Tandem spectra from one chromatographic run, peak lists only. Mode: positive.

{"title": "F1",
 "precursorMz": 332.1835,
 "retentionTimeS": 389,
 "mz_values": [289.1490, 270.2684, 234.0966, 233.0892, 191.0279, 189.0488, 148.1049, 121.0995, 121.0693, 120.9648],
 "intensity_values": [603, 402, 503, 523, 429, 402, 490, 999, 402, 510]}

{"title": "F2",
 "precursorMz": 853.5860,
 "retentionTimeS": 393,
 "mz_values": [853.5828, 670.7732, 613.1740, 591.1873, 526.9544, 516.7203, 428.2518, 317.1659, 118.0943, 104.1044],
 "intensity_values": [999, 206, 243, 211, 227, 217, 238, 227, 238, 233]}

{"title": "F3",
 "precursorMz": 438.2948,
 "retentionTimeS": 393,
 "mz_values": [438.2908, 420.2896, 420.2802, 383.6726, 364.2580, 284.2943, 266.2797, 256.2993, 243.2872, 228.1933],
 "intensity_values": [999, 236, 197, 200, 308, 673, 724, 197, 180, 197]}

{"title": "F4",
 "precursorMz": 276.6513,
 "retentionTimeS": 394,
 "mz_values": [245.1063, 238.1057, 224.1285, 218.1501, 216.9407, 198.9283, 194.1313, 180.9536, 154.9395, 149.0232],
 "intensity_values": [612, 522, 549, 432, 468, 603, 468, 531, 432, 999]}

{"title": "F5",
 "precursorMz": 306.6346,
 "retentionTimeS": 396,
 "mz_values": [277.1600, 268.1497, 263.0890, 228.9730, 220.1774, 213.9891, 205.0570, 192.9527, 187.0401, 136.9296],
 "intensity_values": [604, 666, 715, 974, 592, 679, 592, 617, 592, 999]}

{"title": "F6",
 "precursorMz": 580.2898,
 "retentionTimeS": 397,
 "mz_values": [479.2700, 478.2225, 408.2923, 354.2778, 353.2649, 341.0396, 311.2358, 293.2352, 185.1345, 104.1076],
 "intensity_values": [201, 229, 213, 344, 999, 312, 320, 229, 229, 616]}

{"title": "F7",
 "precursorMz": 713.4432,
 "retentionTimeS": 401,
 "mz_values": [713.4437, 502.8390, 455.0633, 445.2562, 435.2982, 419.1873, 405.1645, 253.0562, 221.1736, 104.1150],
 "intensity_values": [999, 125, 115, 165, 125, 134, 104, 112, 102, 104]}

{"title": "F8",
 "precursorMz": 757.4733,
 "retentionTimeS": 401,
 "mz_values": [757.4705, 504.3420, 494.3508, 489.2662, 466.2377, 460.2748, 445.2918, 407.1749, 285.2934, 137.0980],
 "intensity_values": [999, 845, 296, 327, 296, 284, 401, 672, 302, 333]}

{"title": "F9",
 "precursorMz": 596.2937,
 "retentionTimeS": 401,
 "mz_values": [535.2798, 510.2690, 509.2643, 509.2144, 503.1725, 492.2570, 390.3056, 389.3053, 284.9674, 207.9979],
 "intensity_values": [657, 903, 999, 508, 570, 587, 754, 631, 517, 684]}

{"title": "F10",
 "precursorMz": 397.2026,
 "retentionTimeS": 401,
 "mz_values": [281.0901, 269.0655, 264.2748, 225.1487, 162.0728, 135.0776, 133.0641, 119.0802, 118.8350, 107.0802],
 "intensity_values": [350, 312, 319, 325, 350, 999, 325, 481, 393, 350]}

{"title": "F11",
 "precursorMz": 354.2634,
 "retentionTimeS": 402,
 "mz_values": [207.1543, 200.9030, 184.0742, 182.1160, 181.9552, 181.1239, 160.0649, 149.0899, 140.0690, 135.1176],
 "intensity_values": [305, 305, 366, 999, 311, 394, 300, 427, 500, 300]}

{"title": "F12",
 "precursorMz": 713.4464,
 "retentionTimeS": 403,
 "mz_values": [622.8316, 621.3176, 601.2611, 475.2284, 451.9019, 437.1942, 419.1734, 407.2466, 350.2332, 325.1515],
 "intensity_values": [579, 545, 999, 556, 602, 568, 568, 738, 590, 636]}

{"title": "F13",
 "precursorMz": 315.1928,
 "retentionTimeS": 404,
 "mz_values": [258.9478, 210.9588, 199.0261, 186.9206, 186.1297, 170.1035, 159.1122, 136.9275, 112.9890, 104.1110],
 "intensity_values": [398, 357, 374, 374, 414, 382, 577, 650, 398, 999]}

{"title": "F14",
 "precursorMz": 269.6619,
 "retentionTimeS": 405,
 "mz_values": [213.0671, 182.9731, 180.9580, 172.0950, 135.0714, 131.0015, 121.0650, 109.1041, 99.0425, 98.9839],
 "intensity_values": [926, 585, 585, 609, 597, 938, 573, 695, 585, 999]}

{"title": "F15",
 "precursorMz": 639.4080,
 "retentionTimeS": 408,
 "mz_values": [639.4070, 560.0333, 477.2181, 421.2502, 380.8199, 372.1469, 347.1897, 321.2482, 291.1970, 243.0793],
 "intensity_values": [999, 97, 97, 119, 115, 106, 100, 108, 113, 113]}

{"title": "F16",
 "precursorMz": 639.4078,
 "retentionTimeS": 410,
 "mz_values": [639.4012, 637.3675, 636.4821, 507.2165, 465.2198, 434.8417, 377.2123, 374.2341, 301.1429, 133.0686],
 "intensity_values": [999, 201, 177, 281, 181, 201, 185, 181, 177, 201]}

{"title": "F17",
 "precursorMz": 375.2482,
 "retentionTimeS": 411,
 "mz_values": [375.2520, 333.2658, 332.2311, 289.0883, 263.1795, 249.1192, 201.0781, 197.0122, 143.0741, 119.0804],
 "intensity_values": [999, 601, 854, 514, 630, 495, 572, 495, 475, 514]}

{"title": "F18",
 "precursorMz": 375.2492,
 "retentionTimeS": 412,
 "mz_values": [375.2512, 373.1581, 355.2056, 317.1772, 284.8979, 260.1024, 206.1935, 167.0673, 109.1001, 93.0572],
 "intensity_values": [999, 395, 431, 352, 388, 374, 345, 323, 345, 374]}

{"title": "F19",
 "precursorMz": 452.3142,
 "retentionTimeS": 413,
 "mz_values": [390.2424, 353.0405, 322.8557, 298.3067, 280.2990, 270.3152, 260.9696, 231.1707, 154.0790, 109.0979],
 "intensity_values": [337, 375, 343, 331, 999, 856, 325, 337, 368, 506]}

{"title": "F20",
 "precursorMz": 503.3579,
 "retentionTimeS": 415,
 "mz_values": [503.3528, 485.2912, 445.3067, 445.2538, 420.1277, 314.1216, 235.1286, 232.9169, 195.0034, 121.0607],
 "intensity_values": [999, 178, 196, 182, 189, 182, 189, 168, 185, 182]}

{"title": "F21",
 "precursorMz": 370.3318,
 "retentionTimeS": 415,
 "mz_values": [325.3323, 324.3198, 319.1079, 265.3085, 241.0326, 209.0552, 177.0944, 145.1025, 136.1143, 109.0999],
 "intensity_values": [692, 999, 514, 485, 495, 495, 455, 465, 583, 534]}

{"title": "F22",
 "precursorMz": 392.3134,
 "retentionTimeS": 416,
 "mz_values": [392.3076, 289.0820, 286.3004, 279.1589, 275.1630, 234.0180, 227.1967, 194.0459, 184.1286, 161.1313],
 "intensity_values": [687, 548, 516, 999, 505, 537, 473, 634, 526, 902]}

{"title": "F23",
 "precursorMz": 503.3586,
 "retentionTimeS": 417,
 "mz_values": [503.3517, 445.2668, 415.1051, 349.8989, 291.2314, 281.2411, 263.1219, 165.0907, 164.0022, 153.0949],
 "intensity_values": [999, 479, 438, 429, 537, 421, 413, 471, 446, 405]}

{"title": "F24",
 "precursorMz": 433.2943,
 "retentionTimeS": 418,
 "mz_values": [433.2925, 431.2773, 431.2336, 417.2936, 387.1505, 380.8868, 354.2383, 261.0887, 210.0148, 129.0409],
 "intensity_values": [999, 887, 714, 510, 520, 520, 500, 530, 479, 560]}

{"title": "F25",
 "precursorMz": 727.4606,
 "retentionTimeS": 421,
 "mz_values": [727.4600, 560.2360, 419.2674, 419.1810, 270.3048, 247.1582, 239.1207, 237.1029, 205.0516, 125.0946],
 "intensity_values": [999, 152, 166, 311, 152, 156, 173, 169, 152, 180]}

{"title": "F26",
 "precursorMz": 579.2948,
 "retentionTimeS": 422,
 "mz_values": [485.9050, 393.4138, 392.3217, 316.1956, 312.2196, 302.1401, 301.1403, 286.3303, 281.1774, 270.3124],
 "intensity_values": [102, 97, 104, 104, 97, 296, 999, 97, 112, 454]}

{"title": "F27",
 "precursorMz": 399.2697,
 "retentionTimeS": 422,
 "mz_values": [399.2702, 284.3366, 261.1044, 240.1311, 225.0714, 179.1394, 135.0800, 133.0653, 126.0602, 119.0875],
 "intensity_values": [999, 511, 397, 435, 404, 427, 572, 519, 397, 427]}

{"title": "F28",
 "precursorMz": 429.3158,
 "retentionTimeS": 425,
 "mz_values": [429.3164, 335.1865, 315.1962, 235.0658, 231.8363, 230.0579, 203.1121, 158.9964, 139.1095, 123.1166],
 "intensity_values": [999, 236, 317, 145, 145, 151, 151, 145, 151, 141]}

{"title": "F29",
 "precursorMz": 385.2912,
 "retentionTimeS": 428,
 "mz_values": [385.2897, 368.3860, 331.0278, 251.9938, 134.0970, 119.0848, 109.0644, 108.0526, 84.0696, 71.9684],
 "intensity_values": [999, 133, 139, 150, 142, 216, 182, 142, 131, 167]}

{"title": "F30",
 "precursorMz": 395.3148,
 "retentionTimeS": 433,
 "mz_values": [377.2984, 317.3083, 265.1759, 204.0811, 189.1642, 181.1327, 179.1433, 161.1271, 136.1203, 123.1186],
 "intensity_values": [999, 455, 500, 419, 463, 404, 881, 602, 411, 543]}

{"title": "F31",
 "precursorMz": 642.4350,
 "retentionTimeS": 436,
 "mz_values": [642.4341, 594.2731, 376.2515, 349.1693, 344.3626, 339.1564, 293.1719, 278.1721, 132.1087, 104.1060],
 "intensity_values": [999, 200, 174, 174, 165, 182, 386, 153, 188, 362]}

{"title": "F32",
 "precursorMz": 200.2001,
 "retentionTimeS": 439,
 "mz_values": [159.0810, 158.9664, 156.9599, 147.0101, 139.9657, 133.0553, 122.9434, 110.0960, 106.9938, 97.9385],
 "intensity_values": [299, 999, 423, 314, 335, 299, 335, 350, 350, 292]}

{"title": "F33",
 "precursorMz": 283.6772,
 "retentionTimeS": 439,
 "mz_values": [268.2977, 253.1520, 217.9598, 184.0719, 173.0312, 167.1419, 159.9973, 136.9299, 135.1121, 53.0774],
 "intensity_values": [559, 526, 494, 924, 999, 505, 569, 827, 548, 483]}

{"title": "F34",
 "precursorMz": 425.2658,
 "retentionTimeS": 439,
 "mz_values": [313.0999, 288.1759, 203.0646, 201.0954, 186.9753, 183.0607, 182.9288, 139.1100, 135.0434, 104.1090],
 "intensity_values": [652, 708, 666, 694, 763, 694, 749, 999, 749, 791]}

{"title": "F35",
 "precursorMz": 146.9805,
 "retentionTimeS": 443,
 "mz_values": [133.0710, 121.9644, 119.0629, 105.9505, 91.0367, 64.9732],
 "intensity_values": [999, 606, 436, 414, 393, 53]}

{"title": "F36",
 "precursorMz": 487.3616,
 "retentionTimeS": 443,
 "mz_values": [487.3598, 437.8643, 421.2497, 401.3398, 375.2190, 368.1909, 313.0321, 286.1683, 223.0939, 119.0856],
 "intensity_values": [999, 102, 93, 121, 95, 177, 115, 102, 91, 102]}

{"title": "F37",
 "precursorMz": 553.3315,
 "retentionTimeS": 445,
 "mz_values": [553.3243, 551.3517, 250.1674, 223.1459, 221.1312, 211.1475, 207.1156, 197.1288, 173.1303, 169.0991],
 "intensity_values": [502, 497, 508, 694, 435, 485, 485, 446, 593, 999]}

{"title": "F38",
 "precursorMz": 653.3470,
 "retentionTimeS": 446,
 "mz_values": [653.3425, 593.3466, 575.3141, 521.3911, 511.2609, 494.9405, 376.3123, 361.2567, 171.1121, 142.9742],
 "intensity_values": [999, 369, 739, 327, 333, 333, 369, 345, 327, 357]}

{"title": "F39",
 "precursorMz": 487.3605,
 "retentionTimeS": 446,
 "mz_values": [487.3607, 485.3306, 412.9623, 367.2011, 333.1752, 309.1347, 304.7739, 303.1884, 207.1344, 165.1382],
 "intensity_values": [999, 149, 120, 267, 144, 132, 142, 125, 185, 137]}

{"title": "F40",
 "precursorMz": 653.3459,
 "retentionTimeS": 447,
 "mz_values": [653.3450, 635.3292, 593.3326, 591.3568, 576.3098, 575.3182, 532.3228, 403.3004, 388.2393, 376.3110],
 "intensity_values": [999, 407, 317, 360, 275, 355, 350, 279, 350, 265]}

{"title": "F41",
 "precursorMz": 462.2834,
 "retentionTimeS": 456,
 "mz_values": [462.2817, 402.2647, 349.1774, 272.1105, 235.1362, 230.1185, 226.1480, 208.1323, 192.0738, 190.1204],
 "intensity_values": [999, 758, 646, 551, 715, 542, 792, 723, 525, 637]}

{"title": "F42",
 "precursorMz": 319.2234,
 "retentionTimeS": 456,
 "mz_values": [227.0883, 212.0498, 209.1557, 192.0407, 159.1238, 149.0195, 131.0788, 110.9761, 107.0845, 95.0508],
 "intensity_values": [437, 427, 416, 468, 999, 427, 541, 739, 603, 552]}

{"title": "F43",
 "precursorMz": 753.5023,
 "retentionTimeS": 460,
 "mz_values": [665.3792, 460.2718, 392.3108, 389.2491, 388.3040, 388.2443, 386.1891, 363.2931, 342.1847, 191.0659],
 "intensity_values": [150, 101, 276, 291, 105, 999, 99, 99, 122, 99]}

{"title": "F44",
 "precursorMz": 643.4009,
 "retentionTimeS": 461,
 "mz_values": [366.2963, 341.1777, 326.2009, 325.1989, 277.1475, 264.2660, 235.1184, 168.9789, 138.0650, 136.0750],
 "intensity_values": [151, 999, 218, 193, 179, 173, 142, 167, 145, 145]}

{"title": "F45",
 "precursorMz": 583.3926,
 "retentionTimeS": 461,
 "mz_values": [583.3898, 581.7224, 408.2604, 331.2675, 305.2458, 303.2198, 302.2068, 270.1284, 199.1189, 147.1187],
 "intensity_values": [999, 162, 142, 200, 130, 191, 145, 138, 138, 135]}

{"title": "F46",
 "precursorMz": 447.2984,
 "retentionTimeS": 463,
 "mz_values": [447.2922, 445.3327, 444.3258, 391.1942, 386.1052, 371.2146, 335.1508, 287.3214, 186.9886, 129.0767],
 "intensity_values": [999, 449, 586, 362, 420, 362, 463, 470, 355, 384]}

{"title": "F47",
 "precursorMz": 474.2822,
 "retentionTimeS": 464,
 "mz_values": [474.2788, 414.2741, 302.1311, 273.1778, 238.1438, 220.1300, 202.1204, 185.1317, 174.1242, 121.0673],
 "intensity_values": [999, 752, 638, 355, 596, 680, 728, 373, 463, 301]}

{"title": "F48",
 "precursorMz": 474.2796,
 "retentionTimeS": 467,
 "mz_values": [471.2575, 303.1714, 302.1361, 235.1186, 220.1308, 203.1356, 202.1175, 193.0963, 165.0852, 138.0814],
 "intensity_values": [437, 504, 638, 437, 806, 445, 672, 462, 999, 437]}

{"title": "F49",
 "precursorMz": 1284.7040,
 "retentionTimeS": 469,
 "mz_values": [1055.8107, 1036.1913, 655.3741, 654.3394, 654.1974, 653.3475, 651.7512, 605.4226, 450.8161, 350.1408],
 "intensity_values": [268, 217, 342, 999, 183, 959, 205, 194, 183, 177]}

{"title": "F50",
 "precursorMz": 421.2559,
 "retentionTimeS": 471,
 "mz_values": [419.3472, 419.2804, 381.1660, 340.2197, 309.1244, 299.1642, 253.1579, 249.2841, 241.1623, 153.0550],
 "intensity_values": [459, 424, 397, 459, 459, 561, 452, 404, 383, 999]}

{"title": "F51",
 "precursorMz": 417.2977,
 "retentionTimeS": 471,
 "mz_values": [407.2269, 401.3084, 373.1266, 292.1216, 269.1345, 237.1703, 205.0943, 171.1381, 153.0526, 147.0798],
 "intensity_values": [240, 305, 235, 330, 245, 295, 235, 280, 999, 280]}

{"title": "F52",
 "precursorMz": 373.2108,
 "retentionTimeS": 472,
 "mz_values": [319.2785, 241.1623, 223.1615, 210.1241, 193.1235, 171.1172, 153.0947, 136.9259, 123.0829, 115.0922],
 "intensity_values": [480, 470, 470, 509, 460, 480, 480, 529, 999, 509]}

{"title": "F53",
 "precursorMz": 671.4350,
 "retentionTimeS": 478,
 "mz_values": [558.3256, 503.3717, 431.3223, 368.1998, 367.1926, 361.2057, 349.2091, 346.1599, 278.1489, 155.1506],
 "intensity_values": [235, 252, 243, 443, 999, 313, 751, 252, 217, 221]}

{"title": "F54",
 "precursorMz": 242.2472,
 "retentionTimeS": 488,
 "mz_values": [194.1290, 179.0863, 177.1313, 172.1055, 155.0365, 135.0785, 130.0806, 116.9832, 107.0846, 104.9310],
 "intensity_values": [473, 473, 999, 558, 452, 442, 568, 620, 463, 526]}

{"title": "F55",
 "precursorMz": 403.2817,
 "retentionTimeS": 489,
 "mz_values": [353.1746, 335.2161, 299.2249, 287.1502, 283.2569, 278.1717, 264.0067, 169.0785, 110.0185, 99.0444],
 "intensity_values": [759, 999, 999, 830, 914, 746, 830, 773, 773, 773]}

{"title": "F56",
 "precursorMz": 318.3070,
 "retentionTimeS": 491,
 "mz_values": [316.1848, 301.1295, 234.1638, 231.0887, 223.0931, 205.1313, 151.0037, 145.1024, 137.0936, 101.9634],
 "intensity_values": [849, 816, 866, 733, 966, 716, 683, 950, 700, 999]}

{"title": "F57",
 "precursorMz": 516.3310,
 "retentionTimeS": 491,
 "mz_values": [516.3329, 456.3062, 358.7471, 355.2436, 267.1539, 266.1346, 249.1243, 248.1269, 202.1181, 195.0727],
 "intensity_values": [999, 345, 146, 193, 127, 361, 125, 410, 213, 228]}

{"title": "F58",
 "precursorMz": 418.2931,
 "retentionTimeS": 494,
 "mz_values": [351.2250, 335.2126, 315.1560, 293.1328, 185.0558, 181.1244, 171.0644, 146.9881, 123.1146, 96.9933],
 "intensity_values": [900, 999, 615, 746, 648, 549, 867, 593, 560, 560]}

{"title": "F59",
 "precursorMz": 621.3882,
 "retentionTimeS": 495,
 "mz_values": [619.4418, 619.4074, 564.3531, 532.4195, 529.3297, 447.2773, 395.2514, 351.2295, 307.1624, 109.1083],
 "intensity_values": [666, 891, 637, 637, 999, 549, 666, 549, 990, 627]}

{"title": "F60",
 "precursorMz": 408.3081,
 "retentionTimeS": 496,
 "mz_values": [251.1786, 250.1758, 224.0784, 222.1041, 206.1525, 190.0904, 178.1226, 164.1034, 150.0887, 148.1088],
 "intensity_values": [310, 999, 243, 410, 366, 426, 350, 561, 342, 362]}

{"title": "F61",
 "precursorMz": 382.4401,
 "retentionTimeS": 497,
 "mz_values": [382.4388, 254.2962, 165.0487, 151.1538, 146.0655, 130.1578, 127.0746, 125.0301, 113.0051, 91.0540],
 "intensity_values": [999, 229, 249, 239, 272, 268, 277, 239, 258, 263]}

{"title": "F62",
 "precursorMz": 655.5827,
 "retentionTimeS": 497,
 "mz_values": [418.2927, 351.2262, 340.2905, 339.2853, 339.1935, 337.2718, 336.2792, 225.1313, 211.0919, 119.0827],
 "intensity_values": [53, 270, 312, 999, 68, 50, 71, 47, 59, 48]}

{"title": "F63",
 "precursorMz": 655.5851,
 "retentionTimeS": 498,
 "mz_values": [481.8211, 389.1071, 351.2290, 345.2137, 341.2922, 340.2910, 339.2838, 337.2349, 263.1157, 173.0835],
 "intensity_values": [60, 64, 146, 66, 62, 182, 999, 66, 69, 59]}

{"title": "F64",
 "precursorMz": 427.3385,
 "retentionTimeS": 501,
 "mz_values": [427.3349, 335.2603, 331.2123, 318.1656, 302.2570, 295.1890, 222.1060, 194.1152, 149.0392, 121.0996],
 "intensity_values": [999, 151, 121, 159, 123, 151, 161, 210, 125, 161]}

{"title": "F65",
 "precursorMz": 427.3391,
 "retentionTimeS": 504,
 "mz_values": [427.3365, 340.7159, 335.2640, 318.1662, 194.1139, 176.1060, 163.1130, 142.0905, 121.0389, 111.0785],
 "intensity_values": [999, 76, 86, 238, 118, 311, 121, 78, 76, 80]}

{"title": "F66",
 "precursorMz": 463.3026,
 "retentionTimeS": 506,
 "mz_values": [463.3026, 461.3588, 461.3137, 461.2920, 461.2541, 373.3457, 352.1773, 351.1761, 250.1398, 178.1022],
 "intensity_values": [999, 679, 380, 337, 563, 406, 329, 935, 312, 397]}

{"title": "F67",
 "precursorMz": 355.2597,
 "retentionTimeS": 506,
 "mz_values": [213.1500, 185.0858, 183.0337, 162.9842, 149.0950, 143.0016, 133.0873, 123.0440, 122.0988, 109.1021],
 "intensity_values": [597, 565, 565, 489, 500, 489, 640, 999, 489, 565]}

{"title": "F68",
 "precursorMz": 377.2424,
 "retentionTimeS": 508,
 "mz_values": [375.2292, 331.2119, 268.1807, 250.1774, 191.1620, 178.1312, 173.0414, 172.0871, 171.1146, 110.9977],
 "intensity_values": [999, 630, 504, 462, 588, 504, 470, 445, 495, 403]}

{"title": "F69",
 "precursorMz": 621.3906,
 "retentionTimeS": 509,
 "mz_values": [621.3969, 619.4527, 619.2483, 618.3870, 618.3418, 587.2284, 563.3418, 529.3267, 286.3105, 275.2192],
 "intensity_values": [999, 183, 492, 228, 221, 261, 253, 191, 193, 171]}

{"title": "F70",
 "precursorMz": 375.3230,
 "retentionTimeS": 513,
 "mz_values": [375.3196, 373.2178, 313.0749, 240.1343, 227.1635, 197.1130, 181.9984, 173.1017, 153.1243, 143.9492],
 "intensity_values": [864, 999, 662, 528, 528, 561, 539, 595, 640, 696]}

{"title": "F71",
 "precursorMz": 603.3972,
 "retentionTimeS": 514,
 "mz_values": [603.4006, 601.4215, 601.3831, 545.4070, 544.3711, 543.3768, 521.3854, 338.1489, 321.2141, 177.0968],
 "intensity_values": [999, 387, 322, 359, 331, 470, 364, 396, 313, 276]}

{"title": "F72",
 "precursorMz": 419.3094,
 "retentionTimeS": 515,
 "mz_values": [405.9385, 401.2365, 359.2297, 333.1967, 327.1753, 313.1823, 195.1144, 184.9339, 141.9811, 116.0528],
 "intensity_values": [816, 800, 833, 766, 783, 999, 933, 766, 916, 766]}

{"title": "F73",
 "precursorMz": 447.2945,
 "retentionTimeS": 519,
 "mz_values": [445.3567, 444.3553, 389.2976, 389.2284, 375.1131, 335.2127, 239.0868, 203.1238, 193.0793, 111.0775],
 "intensity_values": [965, 851, 715, 624, 624, 829, 704, 590, 999, 590]}

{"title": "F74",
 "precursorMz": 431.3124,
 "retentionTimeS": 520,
 "mz_values": [429.3056, 413.3004, 371.2911, 345.2601, 317.1588, 283.1096, 262.1731, 189.0872, 137.0493, 55.8932],
 "intensity_values": [701, 999, 786, 606, 542, 670, 552, 521, 510, 542]}

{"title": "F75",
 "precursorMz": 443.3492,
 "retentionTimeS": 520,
 "mz_values": [443.3491, 441.3534, 386.2497, 312.3320, 291.1290, 196.0858, 151.0747, 123.1123, 119.0848, 85.9486],
 "intensity_values": [999, 735, 141, 141, 141, 146, 152, 141, 141, 149]}

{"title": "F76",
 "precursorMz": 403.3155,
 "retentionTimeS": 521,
 "mz_values": [403.3182, 401.3001, 357.2144, 343.2181, 340.3738, 251.1183, 193.0847, 123.0439, 122.0942, 95.0857],
 "intensity_values": [816, 543, 404, 757, 404, 367, 999, 353, 470, 441]}

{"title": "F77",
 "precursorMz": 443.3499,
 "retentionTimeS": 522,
 "mz_values": [443.3497, 441.3511, 401.3195, 334.3279, 293.1657, 267.1368, 229.0452, 175.0738, 153.0899, 125.0946],
 "intensity_values": [999, 735, 113, 118, 118, 138, 113, 133, 154, 183]}

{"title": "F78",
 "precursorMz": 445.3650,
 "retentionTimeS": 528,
 "mz_values": [445.3631, 443.3487, 379.2636, 349.1657, 347.2419, 250.1996, 216.1738, 184.2122, 109.0709, 107.0475],
 "intensity_values": [999, 188, 54, 59, 52, 55, 65, 58, 62, 130]}

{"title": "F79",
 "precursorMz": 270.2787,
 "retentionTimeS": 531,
 "mz_values": [270.2755, 252.2750, 224.2300, 209.2334, 181.9901, 152.1480, 131.0834, 121.0627, 109.0832, 98.1058],
 "intensity_values": [999, 133, 202, 143, 152, 133, 136, 140, 140, 202]}

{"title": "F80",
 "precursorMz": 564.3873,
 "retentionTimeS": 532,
 "mz_values": [564.3846, 562.3631, 561.4199, 561.3279, 504.3664, 501.0024, 482.3890, 392.2379, 226.9517, 158.9640],
 "intensity_values": [999, 421, 876, 460, 758, 421, 522, 449, 376, 685]}

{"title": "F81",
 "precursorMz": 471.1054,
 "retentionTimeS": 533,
 "mz_values": [471.1038, 382.2003, 286.0322, 221.1148, 173.1164, 172.1140, 139.0745, 135.0760, 128.1429, 116.0523],
 "intensity_values": [118, 149, 185, 113, 234, 999, 220, 118, 289, 670]}

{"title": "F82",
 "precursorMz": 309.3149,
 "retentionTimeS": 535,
 "mz_values": [281.1611, 191.0632, 170.1919, 144.1394, 136.0704, 124.0817, 123.1192, 123.0419, 116.1131, 109.0335],
 "intensity_values": [766, 716, 833, 716, 816, 999, 749, 682, 749, 682]}

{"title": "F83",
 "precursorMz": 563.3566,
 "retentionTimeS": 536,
 "mz_values": [563.3608, 561.3986, 560.3922, 503.3329, 451.2281, 448.2734, 239.0897, 198.0831, 197.0779, 179.0679],
 "intensity_values": [999, 263, 297, 209, 224, 173, 157, 158, 407, 325]}

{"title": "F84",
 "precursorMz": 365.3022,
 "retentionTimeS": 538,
 "mz_values": [192.1162, 191.1350, 190.0936, 185.1295, 181.0844, 167.1061, 149.0148, 137.0940, 123.0436, 112.9947],
 "intensity_values": [619, 569, 599, 579, 999, 569, 639, 949, 759, 999]}

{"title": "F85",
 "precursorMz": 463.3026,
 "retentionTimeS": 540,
 "mz_values": [463.2986, 461.3521, 461.3116, 461.2794, 461.1742, 405.2946, 351.1762, 291.1501, 263.1634, 109.1002],
 "intensity_values": [999, 272, 221, 242, 156, 231, 423, 214, 169, 191]}

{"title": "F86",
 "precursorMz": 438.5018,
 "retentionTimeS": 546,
 "mz_values": [438.5010, 436.4752, 329.2525, 293.1465, 275.1760, 242.2817, 214.2534, 193.0766, 125.1324, 109.1008],
 "intensity_values": [999, 44, 40, 39, 39, 61, 107, 37, 37, 43]}

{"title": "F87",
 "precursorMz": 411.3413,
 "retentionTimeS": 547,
 "mz_values": [411.3440, 409.2853, 259.1724, 187.1114, 185.1310, 171.0804, 164.1068, 128.0661, 123.1170, 109.0995],
 "intensity_values": [999, 112, 104, 142, 180, 179, 114, 118, 122, 173]}

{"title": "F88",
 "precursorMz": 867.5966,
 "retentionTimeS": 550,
 "mz_values": [496.2997, 495.2986, 478.3181, 477.3173, 474.3547, 413.2629, 393.2948, 392.2939, 391.2802, 362.9297],
 "intensity_values": [186, 271, 229, 999, 173, 75, 138, 115, 96, 69]}

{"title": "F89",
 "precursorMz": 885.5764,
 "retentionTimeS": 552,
 "mz_values": [497.3062, 496.3022, 495.2972, 474.3338, 473.3203, 438.5018, 417.3673, 415.3606, 414.2694, 413.2636],
 "intensity_values": [104, 268, 999, 40, 49, 120, 44, 53, 169, 571]}

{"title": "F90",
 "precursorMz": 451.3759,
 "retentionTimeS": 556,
 "mz_values": [451.3709, 449.3527, 449.3242, 449.2730, 448.3147, 413.2458, 301.1367, 277.1385, 267.1142, 114.0917],
 "intensity_values": [582, 319, 999, 417, 273, 345, 500, 314, 422, 700]}

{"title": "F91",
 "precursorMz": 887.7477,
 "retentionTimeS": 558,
 "mz_values": [573.3916, 572.3909, 379.2630, 378.2631, 338.3390, 335.2266, 267.1394, 266.1372, 249.1312, 248.1276],
 "intensity_values": [46, 41, 65, 322, 75, 40, 212, 999, 131, 516]}

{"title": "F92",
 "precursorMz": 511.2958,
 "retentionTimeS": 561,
 "mz_values": [511.2923, 509.5436, 509.3205, 508.5373, 508.3160, 291.1564, 277.1339, 246.0768, 235.1304, 123.1146],
 "intensity_values": [999, 207, 210, 280, 130, 90, 90, 93, 111, 138]}

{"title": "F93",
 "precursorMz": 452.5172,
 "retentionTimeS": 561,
 "mz_values": [452.5162, 450.4976, 450.3366, 280.1572, 236.1416, 209.0523, 159.1122, 155.1059, 153.0568, 123.1190],
 "intensity_values": [999, 56, 48, 44, 45, 42, 45, 46, 61, 47]}

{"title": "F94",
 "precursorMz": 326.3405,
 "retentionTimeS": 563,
 "mz_values": [326.3417, 286.3036, 285.2942, 284.2919, 267.2914, 266.3346, 266.2813, 263.7231, 124.0841, 98.1022],
 "intensity_values": [466, 103, 103, 999, 110, 122, 173, 131, 119, 150]}

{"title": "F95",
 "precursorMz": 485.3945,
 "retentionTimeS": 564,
 "mz_values": [485.3996, 483.5318, 483.2986, 482.5254, 431.2676, 376.2085, 375.2088, 374.2194, 319.1434, 123.1191],
 "intensity_values": [999, 128, 158, 193, 164, 158, 532, 144, 247, 175]}

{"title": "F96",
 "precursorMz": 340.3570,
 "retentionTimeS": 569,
 "mz_values": [340.3550, 338.3372, 281.1768, 189.1553, 147.0023, 135.1197, 126.0957, 121.0582, 114.0949, 111.0436],
 "intensity_values": [999, 81, 47, 49, 51, 51, 50, 47, 59, 50]}

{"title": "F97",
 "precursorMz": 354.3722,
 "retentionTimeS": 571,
 "mz_values": [354.3753, 352.3535, 300.2885, 284.2908, 282.2738, 232.1124, 158.1515, 133.1009, 109.1061, 91.9391],
 "intensity_values": [999, 755, 744, 633, 577, 544, 866, 555, 943, 621]}

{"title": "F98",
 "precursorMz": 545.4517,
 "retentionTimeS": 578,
 "mz_values": [545.4510, 543.4362, 543.3288, 527.4430, 485.3972, 458.4435, 457.4347, 415.3488, 291.2317, 210.1839],
 "intensity_values": [999, 619, 184, 189, 206, 164, 514, 311, 181, 223]}

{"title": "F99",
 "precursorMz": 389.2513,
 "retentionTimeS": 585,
 "mz_values": [389.2492, 387.2296, 355.3215, 335.2274, 335.1691, 329.2490, 308.2620, 235.1243, 189.0546, 150.0896],
 "intensity_values": [999, 148, 90, 103, 93, 95, 93, 99, 92, 97]}

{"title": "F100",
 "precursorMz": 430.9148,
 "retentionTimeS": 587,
 "mz_values": [429.2952, 429.2677, 429.2562, 373.3057, 373.1613, 255.1505, 219.1393, 158.9616, 149.0227, 110.9810],
 "intensity_values": [619, 669, 709, 729, 559, 579, 590, 699, 999, 520]}

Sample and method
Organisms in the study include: Acropora, Porites
Instrument: maXis
Extract: 70% methanol
Material: coral or algae tissue disc
Setting: Millennium island
Method: maXis qTOF positive mode
Transect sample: B
Project: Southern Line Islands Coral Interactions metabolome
